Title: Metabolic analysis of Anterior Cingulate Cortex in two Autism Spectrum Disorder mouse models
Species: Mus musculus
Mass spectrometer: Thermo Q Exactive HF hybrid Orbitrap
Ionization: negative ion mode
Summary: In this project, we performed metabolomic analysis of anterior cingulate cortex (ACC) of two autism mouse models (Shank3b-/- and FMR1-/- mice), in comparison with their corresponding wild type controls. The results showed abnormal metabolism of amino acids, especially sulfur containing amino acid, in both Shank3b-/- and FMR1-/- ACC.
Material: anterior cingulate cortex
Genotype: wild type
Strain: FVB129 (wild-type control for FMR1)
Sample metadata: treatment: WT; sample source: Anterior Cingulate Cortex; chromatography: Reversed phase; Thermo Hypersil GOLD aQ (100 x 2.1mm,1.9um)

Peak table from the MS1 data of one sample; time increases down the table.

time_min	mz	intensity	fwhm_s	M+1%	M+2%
13.70	235.1709	2.7e5	5	-	-
13.70	261.1883	2.4e5	4	-	-
13.70	299.0959	2.3e5	3	-	-
13.70	304.1993	1.4e5	3	-	-
13.70	377.1290	1.3e5	4	-	-
13.70	239.0341	1.2e5	115	-	-
13.70	208.0466	1.0e5	33	-	-
13.72	211.1708	7.9e5	9	13	-
13.72	381.0709	2.3e5	6	-	-
13.72	116.9526	1.6e5	11	-	-
13.72	478.2950	1.2e5	6	-	-
13.72	496.4379	1.2e5	4	-	-
13.72	223.0072	9.4e4	37	-	-
13.73	363.0796	4.4e5	4	-	-
13.73	115.9441	3.2e5	13	-	-
13.73	347.1516	2.3e5	5	-	-
13.73	553.2861	2.2e5	3	-	-
13.73	394.0196	1.8e5	3	-	-
13.73	264.1974	1.4e5	17	-	-
13.73	357.2079	1.2e5	3	-	-
13.73	396.0167	1.2e5	3	-	-
13.73	383.1929	1.0e5	12	-	-
13.74	118.9272	2.8e5	77	-	-
13.74	314.2428	2.2e5	5	-	-
13.74	349.0565	1.4e5	108	-	-
13.74	395.0845	1.4e5	5	-	-
13.74	619.4444	1.3e5	9	-	-
13.74	353.2011	1.1e5	3	-	-
13.74	402.3236	9.9e4	3	-	-
13.75	165.0413	1.0e6	5	-	-
13.75	149.0100	7.5e5	5	-	-
13.75	166.0409	1.4e5	3	-	-
13.75	342.2654	1.4e5	15	-	-
13.75	386.1651	1.2e5	8	-	-
13.75	516.2742	1.2e5	6	-	-
13.76	278.2494	8.6e5	6	18	-
13.76	311.2235	7.2e5	6	22	-
13.76	260.0459	6.6e5	196	-	-
13.76	285.2441	6.5e5	4	-	-
13.76	130.0177	4.7e5	217	-	-
13.76	116.9516	1.6e5	31	-	-
13.76	340.2672	1.5e5	15	-	-
13.76	440.1935	1.5e5	5	-	-
13.76	115.9275	1.2e5	16	-	-
13.78	393.1786	3.8e5	10	-	-
13.78	654.4217	2.8e5	5	-	-
13.78	313.1486	2.3e5	6	-	-
13.78	455.3038	1.7e5	13	-	-
13.79	327.1646	2.3e5	6	-	-
13.79	297.0479	1.4e5	4	-	-
13.79	640.4046	1.4e5	8	-	-
13.79	335.1902	1.3e5	6	-	-
13.81	381.0855	3.1e5	13	-	-
13.81	115.9259	1.5e5	21	-	-
13.81	129.0215	1.3e5	115	-	-
13.81	299.0270	1.2e5	4	-	-
13.81	317.1797	1.2e5	5	-	-
13.81	540.3777	1.2e5	4	-	-
13.83	343.2287	9.2e5	6	28	-
13.83	315.2548	3.2e5	5	-	-
13.83	309.1749	3.2e5	4	-	-
13.83	149.0246	3.1e5	157	-	-
13.83	291.1973	1.6e5	6	-	-
13.83	439.3438	1.5e5	12	-	-
13.83	116.9071	1.1e5	14	-	-
13.83	526.3620	9.5e4	4	-	-
13.84	310.2395	5.0e5	19	19	-
13.84	820.3611	1.9e5	6	93	-
13.84	358.2973	1.5e5	5	-	-
13.84	381.2515	1.2e5	9	-	-
13.84	290.0311	9.3e4	17	-	-
13.86	234.1504	3.2e5	5	-	-
13.86	591.4137	1.6e5	4	-	-
13.86	389.2014	1.1e5	4	-	-
13.86	325.2389	1.1e5	8	-	-
13.87	429.2768	3.6e5	5	-	-
13.87	345.2441	2.6e5	6	-	-
13.87	381.2367	2.4e5	8	-	-
13.87	307.1954	2.3e5	14	-	-
13.87	369.1381	1.9e5	4	-	-
13.87	540.2748	1.4e5	6	-	-
13.88	287.2232	2.9e5	5	-	-
13.88	445.2969	1.2e5	4	-	-
13.88	383.1395	1.1e5	31	-	-
13.90	115.9230	3.2e5	36	-	-
13.90	293.1802	1.3e5	3	-	-
13.91	163.0403	4.5e5	223	-	-
13.91	238.0379	1.6e5	126	-	-
13.91	284.2238	1.1e5	3	-	-
13.92	237.1866	3.0e5	5	-	-
13.92	301.2181	2.7e5	5	-	-
13.92	323.2350	1.2e5	7	-	-
13.93	381.1771	1.4e5	16	-	-
13.93	412.3189	1.4e5	5	-	-
13.93	305.1799	1.3e5	3	-	-
13.93	430.3550	1.1e5	4	-	-
13.95	347.2601	4.6e5	9	28	-
13.95	116.9312	1.5e5	17	-	-
13.95	115.9158	1.2e5	10	-	-
13.95	306.9079	1.2e5	5	-	-
13.95	517.3552	9.8e4	5	-	-
13.96	293.2130	9.0e5	5	19	-
13.96	304.9109	1.3e5	7	-	-
13.96	433.2594	1.1e5	7	-	-
13.96	321.2984	1.1e5	21	-	-
13.98	471.3350	3.5e5	8	29	-
13.98	230.0545	1.1e5	28	-	-
13.98	266.0181	9.4e4	14	-	-
13.99	391.1783	2.5e5	4	-	-
13.99	407.1063	2.1e5	4	-	-
13.99	727.5494	9.3e4	8	-	-
14.01	314.2340	4.6e5	5	-	-
14.01	365.3432	2.7e5	23	-	-
14.01	397.2368	1.1e5	12	-	-
14.02	311.2727	4.6e5	9	-	-
14.02	285.9567	1.2e5	68	-	-
14.02	531.2624	9.7e4	20	-	-
14.04	321.1753	5.1e5	6	-	-
14.04	341.2129	4.8e5	4	-	-
14.04	281.2127	4.6e5	6	-	-
14.04	383.1936	3.2e5	9	28	-
14.04	443.0663	2.1e5	61	-	-
14.04	440.0412	2.1e5	7	-	-
14.04	525.6664	1.7e5	5	-	-
14.04	207.9793	9.7e4	26	-	-
14.05	393.1725	7.0e5	5	20	-
14.05	343.2285	6.8e5	5	20	-
14.05	645.3282	3.4e5	4	-	-
14.05	279.1637	3.4e5	4	-	-
14.05	623.3461	2.7e5	4	-	-
14.05	365.1785	2.3e5	5	-	-
14.05	427.0890	2.3e5	6	-	-
14.05	302.2911	2.2e5	9	-	-
14.05	633.3693	1.9e5	5	-	-
14.05	487.1318	1.8e5	7	-	-
14.05	488.1307	1.5e5	5	-	-
14.05	183.0136	1.3e5	4	-	-
14.05	102.7743	1.2e5	4	-	-
14.05	439.2364	1.1e5	25	-	-
14.05	442.0375	1.1e5	6	-	-
14.07	397.1697	3.2e5	5	-	-
14.07	619.4449	2.8e5	5	-	-
14.07	535.3869	2.6e5	4	-	-
14.07	150.0239	2.1e5	211	-	-
14.07	386.1515	1.6e5	21	-	-
14.07	321.0885	1.4e5	20	-	-
14.07	382.0781	1.2e5	20	-	-
14.07	235.1707	1.1e5	4	-	-
14.07	868.6901	9.2e4	4	-	-
14.08	257.2126	8.5e5	5	-	-
14.08	283.2285	8.0e5	7	16	-
14.08	361.1880	3.3e5	5	-	-
14.08	400.3075	1.4e5	6	-	-
14.08	381.2598	1.2e5	33	-	-
14.08	537.2346	1.1e5	34	-	-
14.08	1064.2709	9.5e4	9	-	-
14.08	523.1492	9.3e4	9	-	-
14.10	263.2020	8.0e5	5	-	-
14.10	313.2392	6.6e5	5	17	-
14.10	747.5184	1.1e5	13	-	-
14.10	341.1462	1.1e5	14	-	-
14.10	865.5042	9.7e4	21	-	-
14.11	790.5630	7.5e5	62	-	-
14.11	381.0792	4.8e5	22	-	-
14.11	315.2548	4.0e5	5	-	-
14.11	591.4135	3.8e5	5	-	-
14.11	369.1380	3.1e5	4	-	-
14.11	284.2237	3.0e5	4	-	-
14.11	225.2229	3.0e5	4	-	-
14.11	375.0947	2.9e5	6	-	-
14.11	726.5464	2.0e5	40	-	-
14.11	535.1299	1.4e5	32	-	-
14.11	504.1421	9.3e4	13	-	-
14.13	384.3126	8.8e5	11	19	-
14.13	322.2759	4.2e5	10	-	-
14.13	323.2601	3.3e5	12	-	-
14.13	382.2960	2.7e5	8	-	-
14.13	617.4292	2.0e5	5	-	-
14.13	430.3554	1.8e5	5	-	-
14.13	500.1527	1.4e5	42	-	-
14.13	395.1543	1.3e5	8	-	-
14.13	507.1353	1.2e5	7	-	-
14.13	436.2049	1.1e5	27	-	-
14.14	305.1799	4.2e5	6	-	-
14.14	324.2918	3.1e5	10	-	-
14.16	381.3425	4.1e5	22	-	-
14.16	151.0203	2.7e5	223	-	-
14.16	371.3171	1.8e5	4	-	-
14.17	666.0616	7.5e5	6	50	-
14.17	325.2753	2.9e5	11	-	-
14.17	890.5939	2.9e5	52	-	-
14.17	345.2443	1.8e5	5	-	-
14.19	498.1538	9.7e5	34	41	-
14.19	287.2234	9.3e5	5	14	-
14.19	321.2207	7.7e5	5	-	-
14.19	685.3217	1.5e5	5	-	-
14.19	477.2177	1.0e5	11	-	-
14.20	321.2108	6.6e5	5	-	-
14.20	148.0283	2.4e5	120	-	-
14.20	360.2226	1.8e5	5	-	-
14.20	165.8378	1.4e5	47	-	-
14.20	498.2642	1.4e5	4	-	-
14.20	856.5732	1.3e5	37	-	-
14.22	239.0602	8.6e5	5	-	-
14.22	224.0280	2.5e5	4	-	-
14.22	165.0412	1.9e5	5	-	-
14.22	225.0258	1.9e5	4	-	-
14.22	149.0099	1.7e5	5	-	-
14.23	541.1792	6.3e5	5	-	-
14.23	419.1224	3.1e5	6	-	-
14.23	367.2859	1.8e5	6	-	-
14.25	526.3163	3.6e5	5	-	-
14.25	452.2794	2.5e5	6	-	-
14.25	381.1769	2.0e5	11	-	-
14.25	832.5726	9.2e4	13	-	-
14.27	331.2498	4.6e5	5	-	-
14.27	441.1808	2.9e5	25	-	-
14.28	283.2284	1.0e6	6	20	-
14.28	299.2599	6.9e5	5	-	-
14.28	481.2587	4.1e5	5	-	-
14.28	621.2964	4.0e5	5	-	-
14.28	1091.9885	1.3e5	11	-	-
14.28	115.9257	1.3e5	13	-	-
14.28	410.2483	1.2e5	26	-	-
14.28	421.2404	1.2e5	33	-	-
14.28	498.2211	9.6e4	25	-	-
14.30	337.1858	7.8e5	17	23	-
14.30	381.0839	5.0e5	6	-	-
14.30	381.1602	3.3e5	36	-	-
14.30	375.2759	2.0e5	4	-	-
14.30	321.1706	1.4e5	14	-	-
14.30	321.0924	1.3e5	7	-	-
14.30	325.2390	1.3e5	4	-	-
14.30	1063.5287	1.1e5	10	-	-
14.31	561.4023	2.4e5	4	-	-
14.33	661.3854	7.7e5	5	-	-
14.33	705.4114	4.8e5	5	-	-
14.33	395.1539	3.9e5	3	-	-
14.33	454.0565	2.6e5	5	-	-
14.33	749.4372	2.6e5	4	-	-
14.33	115.8995	2.2e5	8	-	-
14.33	501.1478	1.9e5	5	-	-
14.33	377.2325	1.8e5	22	-	-
14.33	763.3268	1.6e5	11	-	-
14.33	165.0359	1.3e5	34	-	-
14.33	359.1673	1.2e5	6	-	-
14.34	407.1882	9.1e5	5	24	-
14.34	423.1158	9.0e5	5	27	-
14.34	450.2636	8.6e5	6	-	-
14.34	651.3776	7.1e5	5	51	-
14.34	673.3595	5.5e5	4	-	-
14.34	387.1478	5.4e5	49	-	-
14.34	488.2507	4.1e5	39	-	-
14.34	441.1054	3.7e5	6	-	-
14.34	641.3547	3.5e5	4	-	-
14.34	647.3854	3.2e5	5	-	-
14.34	115.9431	3.1e5	31	-	-
14.34	725.3618	2.6e5	6	53	-
14.34	844.6095	2.6e5	39	58	-
14.34	379.1940	2.3e5	5	-	-
14.34	864.5776	2.2e5	40	-	-
14.34	891.5969	1.8e5	54	-	-
14.34	106.2783	1.8e5	4	-	-
14.34	321.2988	1.7e5	14	-	-
14.34	519.1568	1.6e5	30	-	-
14.34	479.1196	1.5e5	5	-	-
14.34	309.2442	1.5e5	24	-	-
14.34	1090.4796	1.3e5	14	-	-
14.34	327.2543	1.2e5	13	-	-
14.34	375.2015	1.0e5	10	-	-
14.36	435.2420	3.2e5	4	-	-
14.36	509.1326	2.6e5	27	-	-
14.36	868.6897	1.7e5	24	-	-
14.36	548.1488	1.7e5	33	-	-
14.36	843.5873	1.1e5	8	-	-
14.37	643.2905	8.2e5	5	31	-
14.37	434.2380	6.7e5	6	-	-
14.37	471.2094	4.1e5	44	-	-
14.37	332.2302	2.5e5	4	-	-
14.37	134.9931	1.5e5	9	-	-
14.37	567.2261	1.5e5	36	-	-
14.37	389.2526	1.5e5	16	-	-
14.37	492.2302	1.3e5	23	-	-
14.37	229.0259	1.1e5	11	-	-
14.39	309.2053	9.9e5	4	-	-
14.39	333.2267	5.2e5	7	-	-
14.39	293.2124	5.1e5	7	-	-
14.39	409.2456	4.8e5	37	-	-
14.39	563.4175	4.6e5	4	-	-
14.39	289.2197	4.6e5	5	-	-
14.39	327.1273	4.0e5	5	-	-
14.39	627.3808	3.5e5	7	-	-
14.39	403.1639	3.2e5	4	-	-
14.39	257.2130	2.9e5	14	-	-
14.39	115.9244	2.9e5	12	-	-
14.39	371.0668	2.6e5	5	-	-
14.39	371.1539	2.6e5	4	-	-
14.39	430.1586	2.5e5	30	-	-
14.39	478.2948	2.3e5	6	-	-
14.39	459.1380	2.0e5	38	-	-
14.39	820.6022	1.4e5	30	-	-
14.39	504.1411	1.3e5	15	-	-
14.40	590.2514	1.0e6	6	38	-
14.40	510.1631	1.0e6	5	34	-
14.40	142.0677	6.0e5	5	-	-
14.40	481.2366	4.8e5	6	-	-
14.40	791.5665	3.8e5	50	-	-
14.40	473.1533	3.4e5	34	-	-
14.40	152.9963	3.0e5	4	-	-
14.40	142.0712	2.4e5	4	-	-
14.40	894.4611	2.3e5	6	-	-
14.42	386.2376	5.9e5	4	-	-
14.42	599.4180	4.6e5	5	53	-
14.42	367.2161	2.9e5	4	-	-
14.42	388.1494	1.5e5	37	-	-
14.42	223.0071	1.5e5	18	-	-
14.42	534.1337	1.1e5	6	-	-
14.44	1049.5664	7.8e5	4	55	-
14.44	444.2437	5.7e5	24	-	-
14.44	524.4904	3.6e5	5	-	-
14.44	305.2159	2.7e5	27	-	-
14.44	131.3212	1.8e5	4	-	-
14.44	385.2171	1.8e5	30	-	-
14.44	185.1551	1.1e5	6	-	-
14.45	354.2445	7.0e5	5	-	-
14.45	131.0703	7.0e5	6	-	-
14.45	624.2065	6.3e5	4	-	-
14.45	606.2826	6.1e5	6	34	-
14.45	435.1339	6.1e5	21	33	-
14.45	431.1548	5.2e5	36	31	-
14.45	445.2402	4.8e5	38	36	-
14.45	524.0577	4.1e5	6	-	-
14.45	489.2473	3.1e5	40	36	-
14.45	131.0735	3.0e5	5	-	-
14.45	487.2544	2.5e5	36	-	-
14.45	924.4579	2.3e5	4	-	-
14.45	641.2191	2.3e5	5	-	-
14.45	595.2899	2.3e5	4	-	-
14.45	307.1952	2.0e5	7	-	-
14.45	321.2438	1.8e5	6	-	-
14.45	506.3488	1.8e5	5	-	-
14.45	481.1738	1.8e5	18	-	-
14.45	421.2401	1.8e5	7	-	-
14.45	245.1947	1.7e5	17	-	-
14.45	420.2441	1.7e5	26	-	-
14.45	478.1448	1.5e5	20	-	-
14.45	565.2318	1.4e5	29	-	-
14.47	168.9635	6.3e5	25	-	-
14.47	285.2441	4.7e5	6	-	-
14.47	154.9478	3.7e5	11	-	-
14.47	1025.5669	3.6e5	4	56	-
14.47	186.9740	2.3e5	13	-	-
14.47	445.1747	2.3e5	13	-	-
14.47	552.2750	1.6e5	4	-	-
14.47	536.2373	1.6e5	23	-	-
14.47	436.2047	1.5e5	12	-	-
14.48	507.2741	5.5e5	5	-	-
14.48	449.3286	5.5e5	5	-	-
14.48	360.2551	5.2e5	4	-	-
14.48	552.3105	3.7e5	4	-	-
14.48	582.2823	3.0e5	6	-	-
14.48	125.0704	3.0e5	5	-	-
14.48	612.3323	2.6e5	4	-	-
14.48	419.2447	2.4e5	33	-	-
14.48	600.2044	2.3e5	4	-	-
14.48	463.2528	1.4e5	34	-	-
14.48	215.0053	1.3e5	5	-	-
14.48	610.4274	1.2e5	6	-	-
14.50	412.3443	5.8e5	6	27	-
14.50	361.2600	3.3e5	4	-	-
14.50	642.3416	2.3e5	5	-	-
14.50	115.9259	1.5e5	5	-	-
14.50	363.2035	1.1e5	10	-	-
14.51	381.0738	5.8e5	13	-	-
14.51	319.2287	3.6e5	12	-	-
14.51	352.3229	2.4e5	6	-	-
14.51	374.2400	1.8e5	18	-	-
14.51	321.2936	1.8e5	14	-	-
14.51	641.3964	1.3e5	5	-	-
14.53	528.3104	4.3e5	5	-	-
14.53	311.2054	4.1e5	5	-	-
14.53	431.3174	3.4e5	5	-	-
14.53	457.2368	3.0e5	4	-	-
14.53	618.3427	2.7e5	8	-	-
14.53	375.2365	2.5e5	17	-	-
14.53	381.2514	2.4e5	34	-	-
14.53	588.3320	2.4e5	5	-	-
14.53	540.3318	1.7e5	4	-	-
14.53	375.2013	1.7e5	10	-	-
14.53	429.1982	1.6e5	12	-	-
14.53	165.8378	1.5e5	5	-	-
14.53	213.1867	1.5e5	5	-	-
14.53	960.5459	1.3e5	5	-	-
14.54	589.4334	8.0e5	6	39	-
14.54	359.2422	7.0e5	6	-	-
14.54	315.2349	5.1e5	7	-	-
14.54	388.2867	4.0e5	4	-	-
14.54	353.1431	3.7e5	5	-	-
14.54	796.5519	3.4e5	4	-	-
14.54	429.1803	3.0e5	4	-	-
